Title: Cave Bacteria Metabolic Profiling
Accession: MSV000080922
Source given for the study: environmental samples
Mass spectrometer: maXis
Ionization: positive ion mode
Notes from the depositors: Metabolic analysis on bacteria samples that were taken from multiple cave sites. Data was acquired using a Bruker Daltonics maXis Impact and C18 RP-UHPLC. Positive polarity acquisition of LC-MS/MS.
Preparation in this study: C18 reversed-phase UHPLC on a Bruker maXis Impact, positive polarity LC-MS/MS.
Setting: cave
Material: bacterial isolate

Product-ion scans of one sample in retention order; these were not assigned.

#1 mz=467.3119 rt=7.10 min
139.071  11 / 149.101  12 / 178.990  13 / 197.095  12 / 217.085  11 /
249.111  13 / 264.948  11 / 265.764  13 / 266.131  12 / 352.983  12 /
388.193  16 / 419.168  12 / 442.963  13 / 467.312  100

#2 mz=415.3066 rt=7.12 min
101.099  8 / 130.054  6 / 133.073  7 / 143.999  7 / 150.095  7 /
159.086  7 / 166.055  7 / 191.017  7 / 243.136  6 / 325.374  7 /
348.872  7 / 372.336  6 / 381.114  6 / 415.307  100

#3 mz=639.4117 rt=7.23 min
133.070  8 / 230.120  8 / 275.166  8 / 297.060  12 / 301.143  14 /
316.977  8 / 328.108  8 / 338.981  10 / 353.173  7 / 361.243  7 /
369.205  8 / 406.263  19 / 569.325  8 / 639.409  100

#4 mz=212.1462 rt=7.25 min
91.060  12 / 93.061  30 / 98.061  15 / 120.082  100 / 120.994  11 /
121.085  15 / 130.085  14 / 138.131  15 / 153.068  16 / 169.089  14 /
170.099  26 / 183.147  14 / 198.020  11 / 212.146  41

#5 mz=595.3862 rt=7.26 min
151.132  6 / 172.096  9 / 179.123  7 / 191.109  7 / 288.173  6 /
301.141  11 / 314.177  7 / 317.211  8 / 318.179  8 / 319.227  19 /
327.236  8 / 351.248  7 / 585.367  6 / 595.386  100

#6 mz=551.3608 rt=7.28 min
142.060  5 / 164.938  5 / 170.091  5 / 186.992  6 / 243.993  6 /
258.003  6 / 285.181  6 / 287.182  9 / 345.246  7 / 398.757  6 /
415.716  6 / 425.218  6 / 493.280  7 / 551.360  100

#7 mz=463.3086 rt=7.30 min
83.918  3 / 100.061  3 / 110.074  3 / 111.059  3 / 127.035  3 /
132.095  4 / 172.104  3 / 289.150  3 / 301.156  4 / 315.681  4 /
337.169  6 / 364.129  3 / 377.203  3 / 463.309  100

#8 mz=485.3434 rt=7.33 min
98.938  16 / 117.093  20 / 172.099  21 / 273.168  23 / 313.203  40 /
329.187  24 / 331.215  56 / 371.247  16 / 389.257  100 / 389.327  16 /
447.297  59 / 482.270  46 / 483.266  26 / 485.350  22

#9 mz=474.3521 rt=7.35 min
87.046  11 / 100.086  11 / 101.073  10 / 115.085  11 / 120.086  10 /
160.083  10 / 172.099  15 / 173.134  17 / 184.060  13 / 202.128  10 /
288.173  10 / 304.163  15 / 416.281  16 / 474.355  100

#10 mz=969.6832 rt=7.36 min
185.108  4 / 261.116  4 / 320.887  4 / 347.233  4 / 347.263  3 /
358.777  4 / 378.294  4 / 486.906  4 / 682.368  4 / 717.218  4 /
820.382  4 / 862.378  5 / 967.460  6 / 969.678  100

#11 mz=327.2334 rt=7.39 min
93.075  20 / 95.088  46 / 97.042  25 / 97.994  30 / 102.109  20 /
139.116  21 / 186.224  42 / 194.917  21 / 209.115  20 / 231.211  20 /
251.087  21 / 258.965  21 / 325.220  36 / 327.234  100

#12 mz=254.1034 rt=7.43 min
81.069  11 / 87.044  15 / 95.088  12 / 109.101  16 / 112.076  15 /
128.065  15 / 131.087  17 / 143.088  26 / 172.099  25 / 174.107  11 /
184.036  11 / 185.042  14 / 213.041  100 / 214.045  15

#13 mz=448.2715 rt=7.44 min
120.992  23 / 163.117  15 / 177.054  14 / 190.128  31 / 208.141  18 /
217.112  20 / 236.128  57 / 249.111  24 / 254.138  19 / 332.187  19 /
372.092  13 / 388.247  21 / 392.203  26 / 448.271  100

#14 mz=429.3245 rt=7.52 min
125.133  2 / 139.034  2 / 173.146  2 / 174.110  2 / 198.122  2 /
292.169  2 / 301.857  2 / 311.298  11 / 312.297  3 / 335.245  2 /
343.222  2 / 371.182  2 / 386.423  2 / 429.324  100

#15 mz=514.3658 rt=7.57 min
117.091  64 / 175.139  49 / 255.158  25 / 256.264  29 / 297.238  39 /
313.205  83 / 331.210  42 / 389.256  100 / 390.262  36 / 445.283  25 /
447.298  86 / 503.318  26 / 505.339  75 / 506.345  44

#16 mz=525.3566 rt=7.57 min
87.048  5 / 110.100  2 / 111.084  4 / 130.091  2 / 164.920  3 /
172.102  2 / 254.108  3 / 331.212  4 / 332.216  3 / 376.249  2 /
447.298  3 / 461.209  3 / 505.345  4 / 525.356  100

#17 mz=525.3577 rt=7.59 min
110.037  2 / 123.118  2 / 172.097  4 / 254.107  3 / 255.164  3 /
297.249  3 / 327.226  3 / 343.233  3 / 371.237  2 / 389.256  2 /
429.274  2 / 447.296  4 / 505.339  6 / 525.357  100

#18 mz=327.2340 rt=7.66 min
57.889  7 / 77.017  7 / 107.086  6 / 173.102  7 / 199.097  6 /
203.088  6 / 225.167  7 / 241.171  7 / 265.183  6 / 271.261  6 /
303.951  6 / 312.216  6 / 314.112  7 / 327.234  100

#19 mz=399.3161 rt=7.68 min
85.070  6 / 121.064  4 / 129.012  4 / 135.011  5 / 139.004  5 /
167.031  4 / 233.029  5 / 248.965  5 / 271.100  4 / 287.159  5 /
311.292  5 / 343.223  9 / 397.239  5 / 399.314  100

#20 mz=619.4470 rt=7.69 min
90.979  5 / 105.073  4 / 110.073  5 / 181.097  7 / 198.119  4 /
268.118  5 / 319.380  5 / 325.212  4 / 327.229  7 / 362.184  5 /
376.245  8 / 426.207  4 / 540.008  8 / 619.448  100

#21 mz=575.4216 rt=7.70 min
124.075  3 / 167.095  3 / 185.003  3 / 239.140  3 / 296.248  2 /
297.237  2 / 301.146  5 / 333.200  3 / 347.263  5 / 506.148  3 /
566.338  3 / 572.360  3 / 573.369  3 / 575.421  100

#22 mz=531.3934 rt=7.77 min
101.063  7 / 107.090  7 / 158.113  6 / 172.099  14 / 184.895  7 /
187.034  6 / 187.132  6 / 198.073  6 / 235.130  9 / 264.166  8 /
360.203  7 / 462.282  18 / 529.341  9 / 531.391  100

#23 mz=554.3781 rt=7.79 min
150.093  7 / 217.129  5 / 234.155  6 / 244.136  8 / 290.143  7 /
305.147  6 / 308.158  10 / 331.223  5 / 389.254  8 / 447.301  5 /
469.346  9 / 505.334  5 / 529.370  10 / 554.379  100

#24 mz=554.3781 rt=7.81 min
188.145  3 / 216.145  3 / 234.154  3 / 255.160  4 / 262.146  3 /
308.156  4 / 388.256  3 / 389.258  5 / 447.302  3 / 447.363  3 /
505.347  4 / 529.361  4 / 530.369  3 / 554.379  100

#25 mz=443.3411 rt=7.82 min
87.046  5 / 129.107  5 / 130.091  6 / 137.139  5 / 147.067  4 /
157.086  4 / 172.100  7 / 184.898  5 / 197.082  5 / 212.095  9 /
271.274  5 / 320.810  5 / 328.244  4 / 443.339  100

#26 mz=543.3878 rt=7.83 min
115.080  32 / 117.092  45 / 172.100  19 / 175.137  18 / 233.179  18 /
255.160  24 / 313.200  66 / 331.214  44 / 371.249  23 / 389.255  100 /
447.302  90 / 448.303  20 / 503.325  38 / 505.339  54

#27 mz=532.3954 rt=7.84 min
79.066  53 / 87.047  37 / 97.063  50 / 99.085  42 / 115.077  81 /
117.092  39 / 157.129  28 / 172.101  81 / 233.178  32 / 237.217  26 /
254.099  38 / 254.967  25 / 268.120  27 / 532.397  100

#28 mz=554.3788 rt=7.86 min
172.100  2 / 206.159  2 / 255.162  2 / 268.117  1 / 290.152  1 /
301.140  3 / 311.255  2 / 313.204  3 / 331.214  2 / 371.255  2 /
389.257  3 / 447.297  3 / 505.342  2 / 554.380  100

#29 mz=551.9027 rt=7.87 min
217.139  45 / 278.140  41 / 278.173  41 / 308.154  63 / 313.205  81 /
324.146  46 / 331.211  48 / 372.254  42 / 389.256  100 / 447.302  83 /
448.305  43 / 505.341  51 / 549.334  77 / 550.354  60

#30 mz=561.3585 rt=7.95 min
133.085  14 / 283.168  24 / 289.168  17 / 307.204  56 / 308.211  19 /
325.215  18 / 367.224  37 / 449.238  16 / 479.356  29 / 480.354  18 /
481.355  18 / 501.337  100 / 502.328  18 / 561.361  65

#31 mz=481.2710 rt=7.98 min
86.063  8 / 136.113  6 / 149.070  6 / 161.068  7 / 163.116  6 /
172.096  10 / 197.999  7 / 205.126  8 / 220.181  7 / 236.144  7 /
249.167  6 / 254.112  13 / 282.971  6 / 481.269  100

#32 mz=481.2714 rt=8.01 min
99.044  6 / 107.084  6 / 150.138  6 / 158.085  7 / 158.103  5 /
162.107  6 / 184.895  6 / 241.152  6 / 266.142  6 / 301.216  6 /
321.209  6 / 373.798  7 / 462.433  6 / 481.270  100

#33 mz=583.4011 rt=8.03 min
117.089  6 / 158.964  6 / 172.100  8 / 254.105  5 / 264.126  7 /
301.142  6 / 313.196  6 / 313.976  6 / 331.217  8 / 389.254  9 /
407.934  6 / 438.696  6 / 479.374  6 / 583.402  100

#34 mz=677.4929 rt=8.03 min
226.958  10 / 275.135  10 / 279.794  10 / 288.192  10 / 309.211  10 /
332.098  10 / 378.092  10 / 388.177  13 / 389.309  10 / 407.259  12 /
419.741  11 / 473.039  11 / 574.401  11 / 677.490  100

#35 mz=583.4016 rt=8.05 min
130.089  2 / 166.118  3 / 169.088  2 / 184.887  3 / 255.112  3 /
273.172  3 / 301.153  2 / 331.211  3 / 389.256  3 / 447.298  4 /
507.352  2 / 564.396  3 / 575.807  2 / 583.401  100

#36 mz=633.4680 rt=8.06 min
102.090  6 / 183.113  8 / 200.128  6 / 223.278  6 / 303.145  6 /
303.224  6 / 333.110  5 / 345.217  8 / 373.244  5 / 389.211  6 /
520.301  7 / 538.377  6 / 569.313  6 / 633.465  100

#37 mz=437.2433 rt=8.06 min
110.075  8 / 151.153  8 / 165.125  10 / 183.162  11 / 190.920  8 /
218.983  12 / 234.065  9 / 241.094  10 / 273.976  9 / 320.220  8 /
364.161  8 / 367.225  8 / 392.241  14 / 437.244  100

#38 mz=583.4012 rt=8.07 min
79.058  2 / 211.099  4 / 331.216  2 / 371.243  2 / 389.256  3 /
390.262  1 / 445.279  1 / 447.297  4 / 448.300  1 / 505.332  1 /
521.315  1 / 563.385  2 / 581.335  3 / 583.403  100

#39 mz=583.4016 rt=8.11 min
118.098  1 / 133.088  1 / 175.137  1 / 211.102  5 / 233.184  1 /
244.172  1 / 331.215  1 / 389.260  2 / 390.263  1 / 447.301  2 /
505.341  2 / 563.390  2 / 581.338  1 / 583.402  100

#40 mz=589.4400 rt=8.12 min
121.067  12 / 174.071  11 / 188.110  9 / 237.162  8 / 283.266  13 /
321.259  8 / 326.170  8 / 335.222  13 / 373.236  8 / 403.805  9 /
418.122  8 / 446.017  8 / 531.407  9 / 589.440  100

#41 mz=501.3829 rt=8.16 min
114.101  5 / 137.012  6 / 174.048  4 / 179.106  4 / 183.070  10 /
184.891  6 / 186.118  4 / 235.171  5 / 238.167  4 / 301.140  6 /
346.365  4 / 369.212  4 / 499.275  4 / 501.386  100

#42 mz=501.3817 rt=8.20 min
90.979  11 / 97.066  11 / 162.097  15 / 172.098  11 / 184.896  35 /
186.144  11 / 187.848  12 / 193.052  12 / 223.061  11 / 231.188  11 /
283.276  19 / 302.187  12 / 437.246  16 / 501.386  100

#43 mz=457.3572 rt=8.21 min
87.050  8 / 123.114  8 / 158.089  9 / 193.959  7 / 200.866  8 /
203.888  7 / 228.233  8 / 240.086  10 / 242.188  7 / 283.269  9 /
328.255  7 / 337.105  7 / 372.700  10 / 457.355  100

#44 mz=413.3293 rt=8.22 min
101.062  7 / 107.090  7 / 121.106  6 / 137.066  6 / 139.076  6 /
170.069  6 / 170.109  6 / 188.211  5 / 189.004  6 / 217.106  9 /
283.273  5 / 301.144  10 / 327.083  9 / 413.329  100

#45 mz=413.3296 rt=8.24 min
90.977  8 / 101.060  10 / 149.134  7 / 156.018  9 / 165.067  7 /
189.019  9 / 189.131  11 / 213.125  8 / 243.148  9 / 254.108  8 /
294.858  8 / 327.084  21 / 369.283  7 / 413.330  100

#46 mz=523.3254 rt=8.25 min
86.059  28 / 87.045  27 / 93.073  27 / 109.068  27 / 109.107  29 /
172.099  45 / 240.089  29 / 241.066  29 / 252.881  31 / 283.267  72 /
367.819  31 / 498.895  28 / 521.325  35 / 523.322  100

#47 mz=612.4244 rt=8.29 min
117.096  5 / 123.083  3 / 210.080  3 / 228.095  3 / 313.205  5 /
334.214  4 / 389.257  4 / 400.239  4 / 447.290  6 / 466.311  3 /
505.346  3 / 506.336  3 / 563.392  3 / 612.424  100

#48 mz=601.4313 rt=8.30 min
117.093  35 / 267.129  84 / 313.201  46 / 323.192  60 / 331.215  42 /
389.259  100 / 390.266  29 / 415.194  28 / 447.300  71 / 448.306  40 /
488.344  28 / 505.342  50 / 563.384  30 / 564.380  27

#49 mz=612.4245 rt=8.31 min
117.093  5 / 175.139  2 / 184.894  2 / 233.178  3 / 305.962  2 /
313.211  2 / 389.258  4 / 429.290  2 / 447.302  4 / 449.305  2 /
505.341  3 / 506.356  2 / 563.392  3 / 612.426  100

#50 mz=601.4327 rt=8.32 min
107.049  30 / 117.094  51 / 163.114  33 / 255.160  38 / 267.129  61 /
323.192  71 / 331.213  39 / 389.258  83 / 415.181  29 / 447.302  100 /
448.302  31 / 505.342  62 / 527.311  27 / 563.390  56

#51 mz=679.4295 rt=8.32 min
141.056  2 / 219.179  2 / 269.174  2 / 302.829  2 / 303.187  2 /
324.201  1 / 337.177  2 / 360.233  2 / 401.236  2 / 420.092  2 /
493.419  1 / 504.305  2 / 677.412  2 / 679.430  100

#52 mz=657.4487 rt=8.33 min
149.064  15 / 161.083  8 / 163.115  25 / 219.179  12 / 267.128  100 /
268.131  14 / 323.191  73 / 324.195  20 / 415.184  21 / 416.183  7 /
433.194  12 / 471.247  28 / 489.254  7 / 527.310  20

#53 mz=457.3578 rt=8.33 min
87.051  9 / 127.118  6 / 184.899  10 / 207.080  8 / 223.162  7 /
283.276  8 / 300.845  6 / 317.179  6 / 318.160  7 / 318.281  6 /
354.317  7 / 359.187  6 / 455.221  6 / 457.357  100

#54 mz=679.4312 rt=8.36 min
171.066  8 / 185.895  9 / 247.836  8 / 252.874  8 / 269.142  8 /
269.164  9 / 272.163  9 / 277.177  9 / 290.214  11 / 304.157  15 /
374.230  9 / 397.147  8 / 622.417  8 / 679.432  100

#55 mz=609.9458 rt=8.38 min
175.136  25 / 234.182  26 / 255.161  28 / 313.206  34 / 331.225  47 /
371.248  23 / 387.234  33 / 389.257  40 / 447.302  100 / 505.343  25 /
554.081  22 / 563.388  37 / 607.374  24 / 608.379  34

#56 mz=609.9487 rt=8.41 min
108.089  44 / 200.970  39 / 255.163  56 / 325.238  45 / 331.217  43 /
389.258  100 / 445.284  57 / 447.298  73 / 448.299  59 / 487.335  58 /
505.337  73 / 548.366  46 / 563.408  39 / 565.391  56

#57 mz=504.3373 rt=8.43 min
159.205  10 / 172.106  16 / 181.128  13 / 184.890  17 / 197.084  20 /
236.136  15 / 252.881  16 / 320.864  10 / 390.194  10 / 392.207  20 /
444.317  18 / 491.487  10 / 502.371  10 / 504.339  100

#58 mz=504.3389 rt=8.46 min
162.131  17 / 197.087  19 / 208.140  16 / 234.119  14 / 236.135  36 /
249.113  14 / 254.146  24 / 272.130  21 / 388.258  24 / 393.221  16 /
444.315  33 / 445.323  19 / 502.327  20 / 504.339  100

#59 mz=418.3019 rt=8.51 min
56.909  13 / 124.080  11 / 132.097  13 / 138.095  27 / 171.147  14 /
177.090  11 / 229.169  12 / 241.166  12 / 271.204  12 / 277.188  11 /
284.822  12 / 306.172  29 / 416.298  26 / 418.298  100

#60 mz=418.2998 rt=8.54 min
100.077  16 / 109.112  13 / 149.090  11 / 151.075  12 / 211.154  14 /
251.070  11 / 269.256  14 / 306.176  23 / 306.230  16 / 308.175  15 /
309.145  14 / 358.310  12 / 416.302  12 / 418.303  100

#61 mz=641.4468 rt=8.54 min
99.088  4 / 284.819  2 / 371.247  2 / 389.260  2 / 447.303  5 /
448.301  2 / 505.342  6 / 506.345  2 / 564.386  2 / 619.416  2 /
622.425  2 / 637.989  2 / 639.378  2 / 641.447  100

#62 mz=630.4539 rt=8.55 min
117.094  33 / 175.137  22 / 255.164  40 / 284.272  25 / 331.217  30 /
371.249  30 / 389.262  81 / 390.261  35 / 447.302  100 / 448.307  44 /
505.345  62 / 561.365  23 / 563.383  53 / 564.390  22

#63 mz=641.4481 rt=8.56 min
115.077  2 / 117.094  4 / 175.138  2 / 233.185  1 / 313.201  1 /
389.255  3 / 447.299  4 / 505.349  2 / 506.349  1 / 563.388  2 /
564.396  1 / 619.423  2 / 621.434  2 / 641.448  100

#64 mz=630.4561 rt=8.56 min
117.095  39 / 157.126  34 / 175.138  40 / 233.179  30 / 284.269  43 /
331.214  33 / 389.259  94 / 389.310  32 / 447.302  100 / 448.307  28 /
505.350  76 / 563.389  78 / 564.397  34 / 621.433  59

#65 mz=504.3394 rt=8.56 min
162.127  15 / 190.127  21 / 191.134  16 / 216.103  21 / 234.117  24 /
236.133  26 / 237.132  17 / 254.145  21 / 332.190  15 / 392.210  23 /
444.314  46 / 445.324  29 / 502.327  18 / 504.341  100

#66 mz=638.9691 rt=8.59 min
117.092  93 / 175.138  35 / 284.820  42 / 313.201  63 / 331.217  40 /
371.247  43 / 389.258  100 / 447.304  89 / 503.334  41 / 505.345  52 /
563.385  40 / 621.432  52 / 636.454  44 / 637.412  46

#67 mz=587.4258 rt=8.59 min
162.916  5 / 216.143  9 / 280.156  7 / 309.143  8 / 331.189  7 /
346.798  6 / 353.686  6 / 421.264  15 / 422.267  9 / 479.248  8 /
528.338  8 / 530.355  9 / 585.407  6 / 587.426  100

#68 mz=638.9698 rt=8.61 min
97.072  26 / 117.093  52 / 233.179  34 / 254.103  31 / 284.822  27 /
331.218  27 / 350.984  26 / 389.258  87 / 447.300  63 / 503.333  34 /
505.344  100 / 561.389  25 / 563.395  38 / 621.430  36

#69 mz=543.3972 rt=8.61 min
91.055  3 / 175.099  3 / 184.892  4 / 186.117  3 / 193.091  5 /
224.889  3 / 246.118  3 / 311.309  5 / 322.134  3 / 377.309  3 /
434.253  3 / 540.550  3 / 541.289  3 / 543.397  100

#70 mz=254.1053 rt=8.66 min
79.058  14 / 86.074  12 / 87.047  100 / 88.051  14 / 97.070  12 /
101.061  27 / 112.077  22 / 119.091  11 / 120.080  11 / 130.087  12 /
139.063  11 / 167.865  12 / 172.101  61 / 186.118  14

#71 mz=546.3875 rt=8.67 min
225.080  6 / 320.116  4 / 322.133  7 / 377.201  10 / 416.252  5 /
434.257  32 / 434.324  5 / 435.262  10 / 437.219  5 / 489.328  11 /
490.335  4 / 543.393  6 / 544.398  9 / 546.386  100

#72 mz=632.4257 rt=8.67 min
117.093  6 / 348.147  6 / 389.261  9 / 447.299  5 / 448.302  4 /
460.275  22 / 461.278  9 / 502.280  5 / 505.340  5 / 520.298  19 /
572.402  21 / 573.407  8 / 576.402  7 / 632.426  100

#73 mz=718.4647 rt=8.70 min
486.292  7 / 487.287  4 / 519.274  9 / 520.281  5 / 546.311  15 /
547.318  4 / 598.420  5 / 599.424  4 / 606.333  5 / 658.443  30 /
659.441  8 / 715.461  6 / 716.454  9 / 718.464  100

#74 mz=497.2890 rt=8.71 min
161.026  11 / 185.085  13 / 220.137  13 / 225.124  20 / 313.991  15 /
329.013  13 / 335.226  33 / 353.043  12 / 385.148  12 / 387.235  22 /
441.225  49 / 442.223  22 / 495.262  17 / 497.286  100

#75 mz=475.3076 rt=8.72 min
89.062  6 / 174.968  5 / 235.139  5 / 251.053  100 / 252.057  15 /
307.118  84 / 307.289  7 / 308.120  8 / 309.178  6 / 325.122  6 /
363.178  69 / 364.186  11 / 419.245  5 / 473.209  7

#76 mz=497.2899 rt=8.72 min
93.074  9 / 172.108  7 / 185.985  7 / 190.124  7 / 268.122  13 /
281.189  8 / 335.223  11 / 337.264  7 / 348.995  9 / 437.251  7 /
441.223  38 / 442.224  12 / 495.247  14 / 497.287  100

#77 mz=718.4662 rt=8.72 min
334.173  10 / 352.193  6 / 434.183  6 / 486.294  8 / 519.272  13 /
546.313  19 / 547.320  6 / 598.419  8 / 599.413  6 / 606.336  16 /
658.441  29 / 659.450  16 / 716.450  7 / 718.466  100

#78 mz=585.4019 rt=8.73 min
153.060  17 / 161.062  12 / 171.087  13 / 175.078  16 / 178.140  11 /
259.179  12 / 317.202  25 / 336.217  13 / 421.266  100 / 422.266  45 /
473.270  24 / 517.363  11 / 583.313  20 / 585.401  50

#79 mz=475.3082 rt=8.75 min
99.048  5 / 181.126  6 / 251.053  88 / 251.106  7 / 252.058  12 /
253.060  6 / 254.100  6 / 307.116  100 / 308.121  26 / 363.181  62 /
364.185  22 / 420.250  6 / 472.381  8 / 473.337  7

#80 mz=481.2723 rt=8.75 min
158.085  5 / 163.089  6 / 165.167  5 / 172.101  8 / 225.146  6 /
247.121  5 / 252.957  6 / 254.092  6 / 261.064  6 / 267.128  5 /
343.238  6 / 414.944  5 / 479.333  8 / 481.273  100

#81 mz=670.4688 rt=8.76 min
172.097  4 / 184.893  3 / 212.109  3 / 253.133  4 / 300.215  3 /
313.208  4 / 332.191  9 / 343.207  5 / 361.220  3 / 362.220  4 /
389.260  7 / 421.266  7 / 563.397  6 / 670.470  100

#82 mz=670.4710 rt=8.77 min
117.094  5 / 283.272  3 / 316.221  3 / 343.210  5 / 361.219  7 /
389.257  6 / 421.276  7 / 447.293  3 / 505.342  2 / 530.356  3 /
621.437  3 / 667.423  3 / 668.456  3 / 670.471  100

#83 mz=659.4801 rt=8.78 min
115.079  41 / 117.093  34 / 175.138  36 / 233.182  28 / 313.206  57 /
331.215  30 / 371.241  43 / 389.263  59 / 390.265  31 / 447.305  100 /
505.342  95 / 519.270  31 / 563.383  53 / 621.435  35

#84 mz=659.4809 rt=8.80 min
117.094  50 / 233.180  23 / 331.219  27 / 371.251  19 / 389.262  100 /
447.306  68 / 448.309  18 / 487.330  18 / 505.346  69 / 506.361  18 /
519.265  18 / 563.392  44 / 621.429  34 / 622.439  19

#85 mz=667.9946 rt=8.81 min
117.095  68 / 251.147  46 / 291.221  40 / 297.151  41 / 322.175  41 /
331.217  47 / 372.244  39 / 389.258  96 / 447.306  88 / 505.344  100 /
505.414  48 / 507.358  45 / 563.389  39 / 621.432  65

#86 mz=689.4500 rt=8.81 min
204.149  12 / 272.179  20 / 284.818  16 / 300.168  19 / 318.175  15 /
435.301  14 / 525.296  15 / 569.410  13 / 607.447  20 / 608.445  17 /
629.434  44 / 630.434  29 / 631.428  13 / 689.453  100

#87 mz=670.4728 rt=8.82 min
117.098  1 / 233.181  3 / 331.219  3 / 361.228  3 / 365.186  1 /
389.262  3 / 390.266  2 / 421.263  2 / 447.302  3 / 448.296  1 /
505.342  2 / 621.445  1 / 668.478  1 / 670.473  100

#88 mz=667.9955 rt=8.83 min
117.094  51 / 137.118  47 / 157.106  53 / 172.101  46 / 175.141  85 /
311.300  45 / 331.219  49 / 389.260  100 / 429.295  48 / 447.304  100 /
505.349  52 / 506.353  70 / 563.396  62 / 661.480  51

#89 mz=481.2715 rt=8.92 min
172.100  17 / 177.163  7 / 184.905  8 / 198.076  7 / 213.118  7 /
227.137  8 / 229.037  8 / 229.199  7 / 269.146  8 / 273.146  7 /
279.833  7 / 429.295  8 / 479.215  7 / 481.273  100

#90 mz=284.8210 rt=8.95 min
105.066  32 / 116.975  38 / 119.979  32 / 121.105  100 / 135.087  35 /
144.080  32 / 155.087  32 / 161.108  37 / 177.168  34 / 202.881  41 /
215.906  49 / 232.881  39 / 237.139  33 / 282.228  32

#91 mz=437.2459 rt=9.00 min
90.980  7 / 93.049  5 / 107.965  5 / 119.090  5 / 122.109  5 /
131.090  6 / 174.091  5 / 184.897  8 / 197.132  5 / 210.001  5 /
214.260  9 / 221.111  5 / 434.333  8 / 437.245  100
